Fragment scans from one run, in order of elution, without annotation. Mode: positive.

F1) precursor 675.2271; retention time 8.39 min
347.077	100%
149.095	34%
167.106	25%
348.080	22%
329.162	11%
81.071	10%
311.149	8%
293.138	7%
349.073	4%
150.099	4%
330.161	3%
657.252	3%
312.153	3%
139.112	2%
121.106	2%
145.048	2%
418.253	2%

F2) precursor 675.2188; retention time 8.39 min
347.075	100%
149.095	30%
167.105	22%
348.083	16%
329.163	11%
311.146	9%
81.069	7%
293.132	5%
168.109	4%
150.096	2%
121.095	2%
312.153	2%

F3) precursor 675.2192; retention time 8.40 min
347.077	100%
149.095	27%
167.106	18%
348.086	18%
81.069	10%
329.158	9%
311.148	7%
293.139	5%
349.079	5%
121.099	4%
139.105	2%
150.095	2%
294.137	2%
145.049	2%

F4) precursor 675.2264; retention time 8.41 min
347.076	100%
149.093	31%
348.079	20%
167.107	19%
311.148	10%
329.160	9%
81.070	8%
293.136	7%
121.098	6%
150.100	3%
312.160	3%
594.948	2%
168.110	2%
657.255	2%
175.094	2%
220.125	2%

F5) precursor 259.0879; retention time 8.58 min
95.013	100%
137.021	20%
149.059	11%
121.067	11%
93.070	10%
147.081	8%
97.027	6%
119.083	5%
96.017	5%
91.054	5%
198.071	5%
135.079	4%
129.070	4%
81.035	4%
213.095	4%
138.027	4%
157.109	3%
241.082	3%
145.067	3%
68.996	3%
185.093	3%
167.086	3%
105.091	3%
81.068	3%
107.046	3%
111.039	3%
131.045	3%
135.042	3%
161.056	3%
113.027	2%
195.086	2%
123.042	2%
177.055	2%
146.072	2%
181.062	2%

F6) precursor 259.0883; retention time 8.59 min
95.013	100%
137.022	20%
121.063	10%
93.070	8%
149.059	8%
147.079	7%
135.080	6%
91.053	6%
96.015	6%
113.022	5%
213.093	4%
195.078	4%
241.087	4%
185.094	4%
119.087	4%
177.053	4%
129.068	3%
163.074	3%
142.078	3%
123.046	3%
81.035	2%
131.047	2%
167.087	2%
135.043	2%
157.104	2%
198.068	2%
117.069	2%

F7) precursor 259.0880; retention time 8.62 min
95.013	100%
137.024	21%
121.064	12%
149.058	10%
93.069	9%
91.054	6%
96.016	5%
147.080	5%
213.092	5%
119.086	4%
185.096	4%
113.023	4%
177.053	3%
167.084	3%
241.085	3%
142.076	3%
195.081	3%
123.044	3%
129.070	2%
157.099	2%
138.026	2%
81.033	2%

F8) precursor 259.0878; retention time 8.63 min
95.013	100%
137.023	20%
121.064	12%
149.059	11%
93.070	8%
91.053	6%
213.091	6%
147.079	5%
96.016	5%
185.096	4%
113.023	4%
123.043	3%
119.085	3%
68.996	3%
241.085	3%
135.080	3%
129.069	3%
81.033	3%
198.065	3%
195.080	2%
97.028	2%
142.078	2%
157.101	2%
81.069	2%
77.038	2%

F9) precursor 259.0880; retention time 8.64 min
95.013	100%
137.023	21%
121.064	12%
149.059	11%
93.070	10%
91.055	7%
147.080	7%
96.016	6%
119.085	6%
213.092	5%
113.023	5%
241.085	4%
185.094	4%
129.069	4%
135.080	3%
198.070	3%
123.044	3%
157.102	3%
142.077	2%
167.085	2%
81.034	2%
143.083	2%
81.070	2%
68.997	2%
177.055	2%
195.081	2%

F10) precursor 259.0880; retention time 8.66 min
95.013	100%
137.023	19%
121.064	12%
149.060	10%
93.070	10%
96.016	6%
147.079	6%
185.096	5%
213.091	5%
119.084	5%
91.054	4%
123.044	4%
241.087	4%
157.101	3%
68.996	3%
113.023	3%
81.032	2%
177.055	2%
198.070	2%
97.027	2%
167.085	2%
135.078	2%
142.076	2%
135.044	2%

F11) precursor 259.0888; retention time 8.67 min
95.013	100%
137.023	20%
121.065	13%
93.070	9%
149.060	8%
213.089	6%
91.054	6%
147.081	5%
96.017	4%
241.087	4%
113.024	4%
81.033	4%
119.085	4%
185.096	3%
195.079	3%
177.054	3%
157.102	3%
97.028	3%
142.077	3%
198.070	3%
123.044	3%
135.078	3%
129.070	2%
131.048	2%
167.088	2%
68.997	2%
107.084	2%

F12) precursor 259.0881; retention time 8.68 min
95.013	100%
137.023	21%
121.065	11%
149.061	10%
93.070	9%
91.054	7%
185.095	5%
96.016	5%
147.083	5%
157.101	4%
119.086	4%
213.092	4%
113.023	4%
123.043	4%
135.081	3%
241.085	3%
195.080	3%
198.068	3%
81.033	3%
129.068	3%
77.038	3%
68.998	2%
142.077	2%
145.067	2%
107.086	2%
131.048	2%
167.084	2%
81.071	2%

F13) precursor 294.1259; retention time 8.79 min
167.069	100%
125.059	81%
185.097	24%
213.093	23%
121.065	23%
107.047	20%
81.069	19%
149.058	18%
168.070	13%
126.063	12%
79.054	11%
129.068	11%
195.079	10%
137.024	9%
197.096	9%
123.042	9%
169.097	9%
109.030	7%
139.076	7%
143.084	7%
98.076	7%
95.018	7%
141.064	7%
157.105	7%
161.056	7%
182.078	6%
147.083	6%
241.084	6%
137.059	6%
154.078	6%
95.046	6%
145.096	6%
91.053	5%
135.057	5%
169.063	5%
97.026	5%

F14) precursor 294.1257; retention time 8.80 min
167.070	100%
125.060	83%
195.078	27%
107.050	22%
168.072	18%
121.064	17%
213.091	16%
149.062	15%
185.095	15%
241.087	12%
79.054	10%
126.066	8%
223.073	7%
259.093	7%
231.107	7%
105.071	7%
81.070	6%
196.093	6%
159.108	6%
179.091	6%
135.073	6%
97.041	5%
141.068	5%
169.103	5%
97.065	5%
91.053	5%
197.092	5%
95.016	5%
182.069	5%
242.080	5%
215.100	5%
95.085	4%
119.087	4%

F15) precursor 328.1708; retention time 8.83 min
167.068	100%
125.059	40%
129.056	14%
215.110	9%
107.051	7%
233.117	7%
168.075	6%
149.058	6%
261.104	5%
149.118	5%
93.071	5%
161.123	4%
69.033	4%
163.076	4%
199.121	4%

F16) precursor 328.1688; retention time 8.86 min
167.070	100%
125.059	28%
168.083	11%
121.063	7%
129.056	6%
126.063	5%
149.100	5%
79.054	4%
95.089	4%
197.827	4%
225.100	4%
149.059	4%
215.111	4%
59.049	3%
261.111	3%
81.044	3%
178.048	3%

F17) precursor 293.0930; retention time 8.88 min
167.070	100%
125.059	86%
213.089	27%
185.094	25%
121.067	22%
95.013	19%
107.053	13%
79.053	12%
149.060	12%
137.061	12%
97.064	11%
157.096	11%
195.083	11%
257.080	9%
123.044	9%
197.088	9%
113.021	8%
169.099	8%
168.073	7%
163.078	7%
241.087	7%
97.028	6%
81.071	6%
109.030	6%
159.080	6%
223.076	6%
131.044	6%
137.021	6%
107.080	5%
119.121	5%
128.058	5%
95.047	5%
202.086	5%

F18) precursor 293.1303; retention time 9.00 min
129.054	100%
95.013	75%
101.061	59%
69.033	35%
59.050	34%
147.078	15%
215.107	9%
130.057	9%
243.099	7%
213.093	6%
125.057	5%
167.084	4%
123.040	4%
173.059	4%
199.069	4%
137.065	4%
187.109	4%
216.110	4%
115.034	4%
119.082	3%
121.101	3%
157.065	3%
129.114	3%
170.100	3%
121.060	3%
87.050	3%
96.011	3%
151.049	3%

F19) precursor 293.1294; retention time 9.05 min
129.054	100%
95.013	76%
59.049	28%
101.060	26%
69.035	23%
215.108	21%
147.080	10%
243.099	7%
97.024	7%
87.043	6%
60.053	5%
130.059	5%
151.072	5%
149.061	5%
121.066	4%
93.073	4%
121.098	4%
115.038	4%
197.097	4%
167.076	4%
95.083	3%
123.044	3%
187.121	3%
233.116	3%
91.049	3%
175.082	3%
223.064	3%
173.067	3%

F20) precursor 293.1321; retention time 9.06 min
129.055	100%
95.012	81%
101.060	42%
69.033	41%
59.050	36%
243.097	12%
215.110	10%
147.081	7%
169.093	7%
130.056	7%
173.060	7%
96.016	6%
121.068	6%
165.089	6%
115.042	6%
111.046	5%
187.079	4%
60.048	4%
95.085	4%
123.057	4%
145.076	4%
216.111	4%
167.067	4%
189.090	4%

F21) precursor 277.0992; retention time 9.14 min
125.058	100%
185.097	60%
213.092	42%
129.069	37%
167.076	35%
157.102	35%
154.075	33%
195.079	26%
169.104	24%
107.049	24%
121.065	24%
142.077	24%
97.063	23%
81.068	22%
79.054	19%
170.075	19%
141.069	18%
197.097	17%
149.059	16%
123.043	15%
182.072	14%
198.064	13%
153.067	12%
97.030	12%
130.074	11%
171.077	10%
199.075	10%
147.080	10%
143.085	10%
105.068	10%
128.062	9%
179.089	9%
214.092	9%
91.053	9%
109.029	9%
95.011	9%

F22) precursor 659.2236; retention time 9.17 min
331.083	100%
332.080	26%
641.229	24%
149.096	11%
642.223	7%
167.131	5%

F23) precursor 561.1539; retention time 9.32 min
271.060	100%
201.038	28%
272.063	17%
219.057	8%
159.033	7%
534.971	6%
341.196	5%
447.188	5%

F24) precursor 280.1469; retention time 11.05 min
133.064	100%
147.080	48%
199.111	33%
105.069	33%
81.031	30%
137.059	28%
135.081	27%
97.028	25%
129.070	17%
148.087	17%
245.112	16%
146.077	15%
117.068	15%
119.084	14%
131.086	14%
95.050	14%
107.084	13%
151.076	13%
145.066	12%
181.094	12%
227.107	12%
134.069	10%
177.092	10%
79.056	9%
158.068	9%
171.079	8%
159.082	8%
184.089	8%
149.093	7%
111.041	7%
132.111	7%
195.135	7%
171.125	6%
109.062	6%
209.089	6%
106.070	6%

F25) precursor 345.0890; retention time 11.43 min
312.062	100%
330.071	50%
311.061	34%
295.057	30%
329.068	30%
331.066	27%
313.065	26%
315.048	25%
287.055	21%
284.063	18%
288.058	13%

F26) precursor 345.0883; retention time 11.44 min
312.062	100%
330.070	70%
329.063	65%
311.056	44%
313.067	41%
315.051	35%
287.060	33%
284.065	28%
295.065	21%
269.043	20%
331.076	16%
215.132	14%
266.057	13%
143.090	12%
312.157	11%

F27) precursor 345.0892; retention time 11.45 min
312.062	100%
330.072	59%
329.068	45%
287.053	28%
295.058	27%
313.066	26%
284.073	24%
315.048	19%
311.049	19%
331.076	15%
314.055	15%
269.044	13%
285.060	12%
296.065	11%
183.023	11%
173.131	9%
302.147	8%
297.080	8%
133.100	8%
169.093	8%
201.150	7%

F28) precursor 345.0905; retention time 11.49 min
312.069	100%
330.072	72%
329.066	71%
311.056	41%
287.054	38%
313.063	33%
295.066	31%
269.053	26%
315.051	23%
284.072	16%
288.071	12%
312.170	12%
299.042	10%
331.091	10%

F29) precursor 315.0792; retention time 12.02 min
300.063	100%
301.068	13%
168.006	8%
302.072	3%
152.100	3%
143.100	2%

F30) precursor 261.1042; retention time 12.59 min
151.074	100%
105.069	82%
79.054	58%
157.063	53%
147.080	51%
155.085	50%
107.049	49%
173.096	48%
159.078	44%
129.068	44%
185.060	44%
91.055	42%
175.077	40%
81.069	39%
131.086	39%
109.063	38%
145.099	38%
133.066	37%
203.070	35%
171.083	34%
143.087	33%
123.044	30%
119.083	30%
117.070	28%
197.096	25%
146.073	25%
128.062	24%
81.035	24%
158.073	23%
169.102	22%
111.043	22%
183.081	22%
201.089	21%
130.079	20%
145.065	20%
95.049	19%

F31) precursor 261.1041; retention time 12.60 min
151.076	100%
105.070	90%
133.064	81%
173.095	63%
147.078	61%
185.059	59%
79.054	57%
203.070	53%
123.044	52%
157.065	52%
145.101	52%
175.077	49%
129.071	45%
109.065	44%
91.055	41%
81.070	41%
201.088	38%
159.081	38%
81.034	37%
119.086	37%
145.065	36%
155.085	35%
131.084	35%
143.084	34%
171.078	34%
107.050	34%
199.075	33%
146.071	30%
183.079	30%
172.088	29%
197.096	28%
117.069	25%
111.045	24%
128.064	24%
169.099	23%
158.071	23%

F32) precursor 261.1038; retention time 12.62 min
151.075	100%
133.064	74%
147.080	69%
105.070	67%
175.076	62%
173.096	62%
203.071	55%
129.069	55%
159.080	53%
109.066	52%
145.101	52%
157.065	50%
79.054	49%
169.100	48%
185.059	48%
107.049	44%
91.054	41%
81.070	39%
131.086	38%
171.080	37%
183.080	35%
155.085	35%
81.034	34%
143.085	33%
199.074	31%
117.069	30%
197.095	28%
158.069	27%
201.092	26%
119.085	24%
123.045	24%
182.072	24%
172.089	22%
154.076	21%
135.043	21%
146.075	20%

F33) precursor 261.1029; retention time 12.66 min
151.076	100%
105.072	60%
133.063	57%
147.081	52%
81.032	51%
173.095	51%
91.054	48%
81.069	46%
79.053	42%
175.075	41%
157.068	41%
109.066	40%
145.099	39%
183.079	39%
159.079	38%
107.048	37%
203.067	36%
129.070	35%
119.084	34%
155.083	34%
185.063	34%
171.077	34%
201.092	30%
197.093	29%
131.083	29%
169.102	26%
123.045	25%
145.064	24%
128.060	23%
143.086	23%
215.107	22%
130.076	22%
135.043	22%
200.081	20%
111.045	20%
158.070	20%

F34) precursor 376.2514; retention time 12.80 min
302.188	100%
293.196	53%
292.203	45%
209.131	33%

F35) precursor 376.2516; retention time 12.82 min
302.184	100%
292.200	64%
209.128	54%
293.196	41%
303.187	28%
358.239	17%
358.289	14%
275.170	13%
294.182	10%
218.122	10%
210.125	9%
293.266	9%
192.115	6%

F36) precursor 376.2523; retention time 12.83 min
302.186	100%
292.203	69%
293.190	66%
209.130	46%
303.187	24%
358.249	17%
294.195	14%
275.180	12%
218.130	9%
210.128	8%
219.117	7%
208.141	7%
359.262	7%
274.195	5%
358.334	5%

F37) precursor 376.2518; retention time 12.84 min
302.188	100%
292.202	71%
293.190	70%
209.128	48%
303.188	22%
358.250	19%
275.178	14%
294.194	13%
208.142	10%
218.126	9%
210.114	6%
302.289	5%
125.072	4%

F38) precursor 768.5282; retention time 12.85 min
376.260	100%
393.287	70%
377.263	20%
394.290	15%
395.285	5%
378.276	4%
735.853	3%

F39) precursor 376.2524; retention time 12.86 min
302.186	100%
292.204	77%
293.189	74%
209.128	34%
303.190	22%
358.245	17%
275.173	12%
294.187	12%
218.134	11%
219.123	9%
208.142	6%
294.235	5%
126.062	5%

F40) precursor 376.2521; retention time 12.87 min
302.186	100%
292.204	76%
293.188	69%
209.129	33%
303.188	22%
294.188	18%
358.245	15%
275.176	11%
218.134	10%
208.141	7%
210.125	5%

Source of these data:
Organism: Eremophila demissa
Mass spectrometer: micrOTOF-Q II
Study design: Leaf extracts of 291 species and subspecies of the plant tribe Myoporeae, mainly Eremophila, were profiled by untargeted LC-MS/MS to build a molecular network of chemical diversity. Samples are grouped by phylogenetic clade, leaf traits, pollination, distribution and traditional use. Pooled QC samples are included.
Sample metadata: material: leaf extract; phylogenetic clade: h10; setting: eremean
Title: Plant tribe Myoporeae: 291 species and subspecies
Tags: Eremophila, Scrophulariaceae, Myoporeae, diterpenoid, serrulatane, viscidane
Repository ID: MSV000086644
